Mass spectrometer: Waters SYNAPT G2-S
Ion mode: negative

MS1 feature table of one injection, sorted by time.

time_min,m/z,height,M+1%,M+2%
5.30,357.059,4.4e2,-,-
5.30,186.929,4.4e2,-,-
5.30,254.917,4.0e2,-,-
5.30,521.163,3.5e2,-,-
5.30,149.908,3.5e2,-,-
5.30,175.960,3.1e2,-,-
5.30,329.872,2.2e2,-,-
5.36,309.098,1.7e3,-,-
5.36,248.960,1.6e3,-,-
5.36,459.090,1.4e3,-,-
5.36,525.231,1.3e3,-,-
5.36,197.082,7.5e2,-,-
5.36,207.931,4.9e2,-,-
5.36,452.922,4.3e2,-,-
5.36,339.016,3.9e2,-,-
5.36,339.866,3.4e2,-,-
5.36,514.891,3.2e2,-,-
5.36,146.938,2.8e2,-,-
5.43,235.926,1.3e3,-,-
5.43,207.066,1.2e3,-,-
5.43,341.158,1.1e3,-,-
5.43,349.202,1.1e3,-,-
5.43,242.943,9.2e2,-,-
5.43,180.973,9.0e2,-,-
5.43,181.088,7.9e2,-,-
5.43,247.058,7.7e2,-,-
5.43,289.885,7.5e2,-,-
5.43,381.118,5.2e2,-,-
5.49,217.018,1.6e3,-,-
5.49,397.113,8.7e2,-,-
5.49,344.019,7.2e2,-,-
5.49,283.051,5.3e2,-,-
5.49,299.023,4.9e2,-,-
5.49,121.030,4.0e2,-,-
5.49,102.957,2.1e2,-,-
5.57,383.134,8.7e2,-,-
5.57,397.148,8.1e2,-,-
5.57,254.927,4.5e2,-,-
5.57,310.930,4.3e2,-,-
5.57,190.928,3.3e2,-,-
5.57,271.874,3.1e2,-,-
5.57,274.885,2.4e2,-,-
5.57,588.896,2.4e2,-,-
5.57,154.948,2.2e2,-,-
5.63,431.222,4.1e2,-,-
5.63,353.033,2.3e2,-,-
5.71,349.200,1.4e3,-,-
5.71,399.164,1.1e3,-,-
5.71,419.096,6.6e2,-,-
5.71,437.144,6.6e2,-,-
5.71,401.090,6.5e2,-,-
5.71,494.169,4.2e2,-,-
5.71,321.132,2.8e2,-,-
5.71,299.187,2.4e2,-,-
5.71,319.117,2.0e2,-,-
5.77,423.127,8.9e2,-,-
5.77,219.102,6.5e2,-,-
5.77,386.153,5.8e2,-,-
5.77,391.159,5.4e2,-,-
5.77,407.133,5.2e2,-,-
5.77,194.905,4.5e2,-,-
5.77,263.091,3.9e2,-,-
5.82,297.043,1.6e3,-,-
5.82,289.067,1.2e3,-,-
5.82,455.152,9.7e2,-,-
5.82,491.115,4.8e2,-,-
5.90,309.132,1.5e3,-,-
5.90,364.170,9.8e2,-,-
5.96,313.108,1.1e3,-,-
5.96,519.146,8.6e2,-,-
5.96,367.048,5.4e2,-,-
6.04,229.144,1.7e3,-,-
6.04,363.202,1.6e3,-,-
6.04,269.175,1.5e3,-,-
6.04,677.238,1.4e3,-,-
6.04,429.135,1.1e3,-,-
6.04,291.121,9.3e2,-,-
6.04,401.216,7.6e2,-,-
6.04,348.148,6.1e2,-,-
6.04,307.116,4.7e2,-,-
6.10,479.152,1.5e3,-,-
6.10,451.123,1.5e3,-,-
6.10,407.191,1.4e3,-,-
6.10,447.129,1.1e3,-,-
6.10,341.158,1.0e3,-,-
6.10,284.149,6.7e2,-,-
6.10,445.167,5.8e2,-,-
6.10,543.151,4.6e2,-,-
6.10,493.131,4.4e2,-,-
6.18,505.207,1.5e3,-,-
6.18,219.066,9.6e2,-,-
6.18,477.138,8.5e2,-,-
6.18,515.153,6.6e2,-,-
6.18,345.227,5.5e2,-,-
6.24,245.080,1.5e3,-,-
6.24,503.246,1.2e3,-,-
6.24,359.135,8.2e2,-,-
6.24,433.151,7.6e2,-,-
6.24,489.142,7.0e2,-,-
6.24,515.211,6.3e2,-,-
6.24,395.189,6.2e2,-,-
6.30,429.193,1.7e3,-,-
6.30,415.161,1.3e3,-,-
6.30,371.207,1.3e3,-,-
6.30,493.173,1.1e3,-,-
6.30,487.217,9.9e2,-,-
6.30,369.190,9.7e2,-,-
6.30,487.124,9.5e2,-,-
6.30,308.150,5.8e2,-,-
6.38,295.166,1.6e3,-,-
6.38,281.138,1.2e3,-,-
6.38,521.162,1.0e3,-,-
6.38,521.237,9.2e2,-,-
6.38,321.132,8.1e2,-,-
6.38,535.311,5.4e2,-,-
6.44,333.133,1.5e3,-,-
6.44,287.186,1.5e3,-,-
6.44,501.233,1.5e3,-,-
6.44,279.123,9.7e2,-,-
6.44,377.217,9.5e2,-,-
6.44,423.165,6.7e2,-,-
6.44,543.241,6.5e2,-,-
6.44,449.235,5.2e2,-,-
6.52,417.176,1.7e3,-,-
6.52,473.201,1.1e3,-,-
6.52,157.014,8.8e2,-,-
6.52,367.176,7.0e2,-,-
6.52,315.124,4.8e2,-,-
6.52,517.265,4.0e2,-,-
6.58,503.248,1.7e3,41,-
6.58,465.138,9.5e2,-,-
6.58,591.239,9.2e2,-,-
6.58,475.251,8.0e2,-,-
6.58,427.233,7.2e2,-,-
6.58,545.261,5.9e2,-,-
6.58,463.123,4.7e2,-,-
6.66,353.159,1.6e3,-,-
6.66,365.196,1.6e3,-,-
6.66,469.204,1.5e3,-,-
6.66,367.212,1.4e3,-,-
6.66,347.150,1.4e3,-,-
6.66,426.184,9.8e2,-,-
6.66,309.170,9.0e2,-,-
6.66,385.223,8.8e2,-,-
6.72,379.211,1.5e3,-,-
6.72,383.206,1.3e3,-,-
6.72,317.100,1.2e3,-,-
6.72,519.317,8.1e2,-,-
6.72,409.222,5.9e2,-,-
6.72,453.249,5.1e2,-,-
6.72,373.259,4.2e2,-,-
6.78,455.228,1.7e3,-,-
6.78,405.212,1.6e3,-,-
6.78,515.285,1.2e3,-,-
6.78,497.273,1.2e3,-,-
6.78,351.180,1.0e3,-,-
6.78,337.165,1.0e3,-,-
6.78,283.155,8.1e2,-,-
6.78,391.233,7.6e2,-,-
6.78,307.156,7.4e2,-,-
6.86,327.180,1.7e3,-,-
6.86,361.163,1.4e3,-,-
6.86,297.182,1.2e3,-,-
6.86,349.165,1.0e3,-,-
6.86,641.352,1.0e3,-,-
6.86,257.176,1.0e3,-,-
6.86,625.360,9.7e2,-,-
6.86,321.170,9.6e2,-,-
6.86,195.913,5.6e2,-,-
6.86,151.923,4.6e2,-,-
6.92,325.202,1.8e3,-,-
6.92,397.184,1.7e3,-,-
6.92,232.059,1.6e3,-,-
6.92,401.218,1.4e3,-,-
6.92,513.233,1.2e3,-,-
6.92,261.111,9.9e2,-,-
6.92,364.180,9.4e2,-,-
6.92,357.227,8.2e2,-,-
6.92,441.248,7.8e2,-,-
6.92,439.232,7.1e2,-,-
6.92,195.139,6.7e2,-,-
6.92,395.243,6.7e2,-,-
6.92,237.149,5.9e2,-,-
6.92,503.285,5.6e2,-,-
7.00,263.127,1.6e3,-,-
7.00,539.284,1.2e3,-,-
7.00,363.179,1.2e3,-,-
7.00,499.252,1.1e3,-,-
7.00,323.186,1.0e3,-,-
7.00,331.211,9.5e2,-,-
7.00,351.216,9.2e2,-,-
7.00,402.195,9.1e2,-,-
7.00,584.233,7.4e2,-,-
7.00,146.961,4.6e2,-,-
7.00,417.247,4.6e2,-,-
7.00,329.233,4.5e2,-,-
7.00,533.294,3.7e2,-,-
7.06,353.197,1.7e3,-,-
7.06,287.611,1.5e3,-,-
7.06,495.259,1.4e3,33,-
7.06,433.243,8.4e2,-,-
7.06,343.174,7.3e2,-,-
7.06,379.194,6.6e2,-,-
7.06,344.215,6.5e2,-,-
7.06,517.298,5.9e2,-,-
7.06,315.218,4.8e2,-,-
7.06,357.263,4.8e2,-,-
7.06,309.207,4.2e2,-,-
7.06,239.165,3.8e2,-,-
7.14,207.139,1.6e3,-,-
7.14,371.243,1.6e3,-,-
7.14,183.139,1.4e3,-,-
7.14,355.212,9.0e2,-,-
7.14,393.226,5.2e2,-,-
7.14,383.243,4.4e2,-,-
7.14,431.264,3.5e2,-,-
7.19,275.127,9.8e2,-,-
7.19,239.085,7.6e2,-,-
7.19,543.279,6.0e2,-,-
7.19,497.238,5.0e2,-,-
7.19,311.222,4.5e2,-,-
7.19,242.943,4.4e2,-,-
7.19,267.196,3.2e2,-,-
7.25,353.232,1.2e3,-,-
7.25,313.202,1.1e3,-,-
7.25,333.191,1.1e3,-,-
7.25,457.243,6.2e2,-,-
7.25,391.208,4.5e2,-,-
7.25,479.263,3.9e2,-,-
7.33,307.154,1.6e3,-,-
7.33,183.103,1.4e3,-,-
7.33,455.265,4.1e2,-,-
7.33,481.279,3.4e2,-,-
7.39,311.186,1.4e3,-,-
7.39,501.268,1.2e3,-,-
7.39,225.061,1.2e3,-,-
7.39,467.226,1.1e3,-,-
7.39,293.176,8.2e2,-,-
7.39,441.284,6.5e2,-,-
7.39,471.112,4.8e2,-,-
7.39,345.192,4.6e2,-,-
7.39,409.259,2.9e2,-,-
7.39,679.362,2.9e2,-,-
7.47,269.175,1.3e3,-,-
7.47,405.264,1.3e3,-,-
7.47,397.260,1.0e3,-,-
7.47,335.185,9.6e2,-,-
7.47,339.216,6.4e2,-,-
7.47,461.275,6.3e2,-,-
7.47,341.234,4.5e2,-,-
7.47,457.278,4.2e2,-,-
7.47,403.232,3.8e2,-,-
7.47,359.146,2.2e2,-,-
7.53,209.154,1.3e3,-,-
7.53,337.202,6.5e2,-,-
7.53,249.150,3.9e2,-,-
7.53,483.295,3.8e2,-,-
7.53,413.254,3.7e2,-,-
7.53,359.207,3.4e2,-,-
7.53,399.274,3.2e2,-,-
7.53,443.299,2.7e2,-,-
7.61,373.185,9.6e2,-,-
7.61,449.212,6.9e2,-,-
7.61,361.222,6.8e2,-,-
7.61,469.279,5.5e2,-,-
7.61,102.956,5.0e2,-,-
7.61,537.267,3.7e2,-,-
7.61,513.306,3.2e2,-,-
7.61,118.933,2.8e2,-,-
7.61,285.207,2.5e2,-,-
7.66,425.253,1.5e3,-,-
7.66,211.170,1.2e3,-,-
7.66,393.190,1.2e3,-,-
7.66,291.159,5.8e2,-,-
7.66,280.116,3.5e2,-,-
7.66,417.238,3.1e2,-,-
7.66,191.018,1.8e2,-,-
7.72,279.157,1.1e3,-,-
7.72,333.170,8.7e2,-,-
7.72,409.185,5.1e2,-,-
7.72,279.614,5.0e2,-,-
7.72,439.269,4.7e2,-,-
7.72,195.908,3.8e2,-,-
7.72,225.068,3.3e2,-,-
7.72,421.257,2.9e2,-,-
7.72,469.319,2.5e2,-,-
7.72,511.323,2.1e2,-,-
7.80,423.274,7.4e2,-,-
7.80,246.577,3.5e2,-,-
7.86,465.209,1.4e3,-,-
7.86,281.176,1.2e3,-,-
7.86,289.617,6.5e2,-,-
7.86,183.012,4.4e2,-,-
7.86,495.329,4.1e2,-,-
7.86,199.851,2.9e2,-,-
7.94,425.290,1.1e3,-,-
7.94,113.024,6.5e2,-,-
7.94,241.182,5.6e2,-,-
7.94,353.144,5.1e2,-,-
7.94,353.199,2.6e2,-,-
7.94,493.316,1.7e2,-,-
8.00,441.252,1.1e3,-,-
8.00,267.144,2.1e2,-,-
8.00,225.056,1.7e2,-,-
8.00,327.219,1.7e2,-,-
8.07,495.336,2.4e2,-,-
8.13,266.151,5.5e2,-,-
8.13,297.152,3.4e2,-,-
8.13,238.836,2.7e2,-,-
8.13,532.865,2.1e2,-,-
8.19,485.278,1.2e3,-,-
8.19,294.831,3.8e2,-,-
8.19,166.910,2.2e2,-,-
8.27,529.304,4.5e2,-,-
8.27,174.864,3.2e2,-,-
8.27,225.063,2.3e2,-,-
8.27,353.233,2.3e2,-,-
8.27,740.850,1.9e2,-,-
8.33,295.137,5.1e2,-,-
8.33,157.931,2.4e2,-,-
8.33,311.222,2.3e2,-,-
8.33,426.833,2.2e2,-,-
8.40,489.274,3.6e2,-,-
8.40,187.941,3.5e2,-,-
8.40,339.912,2.1e2,-,-
8.46,410.858,3.0e2,-,-
8.46,562.809,1.7e2,-,-
8.54,395.247,5.2e2,-,-
8.54,102.949,4.3e2,-,-
8.54,295.227,3.2e2,-,-
8.54,341.179,2.1e2,-,-
8.54,121.030,1.6e2,-,-
8.60,251.133,1.7e3,-,-
8.60,349.204,3.5e2,-,-
8.60,154.946,2.4e2,-,-
8.60,255.200,1.5e2,-,-
8.65,473.281,1.3e3,39,-
8.65,367.217,2.3e2,-,-
8.73,313.239,7.7e2,-,-
8.73,309.173,5.7e2,-,-
8.73,343.250,5.7e2,-,-
8.73,194.924,2.6e2,-,-
8.79,297.243,1.5e3,-,-
8.79,371.245,8.0e2,-,-
8.79,307.195,4.4e2,-,-
8.79,240.911,3.6e2,-,-
8.87,328.903,6.3e2,-,-
8.87,150.916,4.6e2,-,-
8.87,283.136,3.6e2,-,-
8.87,398.884,2.2e2,-,-
8.87,306.828,1.5e2,-,-
8.87,510.884,1.4e2,-,-
8.93,192.929,4.2e2,-,-
9.01,269.212,5.6e2,-,-
9.01,250.144,4.1e2,-,-
9.01,146.923,3.7e2,-,-
9.01,267.145,2.0e2,-,-
9.06,396.890,7.0e2,-,-
9.12,321.211,3.3e2,-,-
9.12,353.198,2.9e2,-,-
9.12,530.864,1.7e2,-,-
9.12,294.180,1.7e2,-,-
9.26,309.151,6.4e2,-,-
9.26,154.947,4.1e2,-,-
9.26,100.926,4.1e2,-,-
9.26,128.959,2.7e2,-,-
9.26,774.713,2.2e2,-,-
9.26,192.911,2.2e2,-,-
9.26,464.877,2.0e2,-,-
9.34,766.765,4.6e2,-,-
9.34,260.916,4.3e2,-,-
9.34,182.897,1.9e2,-,-
9.40,190.928,9.3e2,-,-
9.40,187.007,9.2e2,-,-
9.40,394.889,7.7e2,-,-
9.40,146.939,6.6e2,-,-
9.40,834.750,4.3e2,-,-
9.40,250.840,3.0e2,-,-
9.40,196.902,2.5e2,-,-
9.40,816.776,2.1e2,-,-
9.40,384.860,2.0e2,-,-
9.40,700.782,1.9e2,-,-
9.48,256.845,8.0e2,-,-
9.48,326.902,7.8e2,-,-
9.48,377.271,6.7e2,-,-
9.48,258.915,6.2e2,-,-
9.48,758.822,2.8e2,-,-
9.48,172.958,2.7e2,-,-
9.48,616.824,2.5e2,-,-
9.48,462.877,2.4e2,-,-
9.48,818.777,2.4e2,-,-
9.48,142.997,2.3e2,-,-
9.48,172.991,2.2e2,-,-
9.53,206.898,1.6e3,-,-
9.53,216.853,1.5e3,-,-
9.53,407.186,1.1e3,24,-
9.53,294.829,4.6e2,-,-
9.53,176.895,4.0e2,-,-
9.53,264.856,3.6e2,-,-
9.53,348.884,3.4e2,-,-
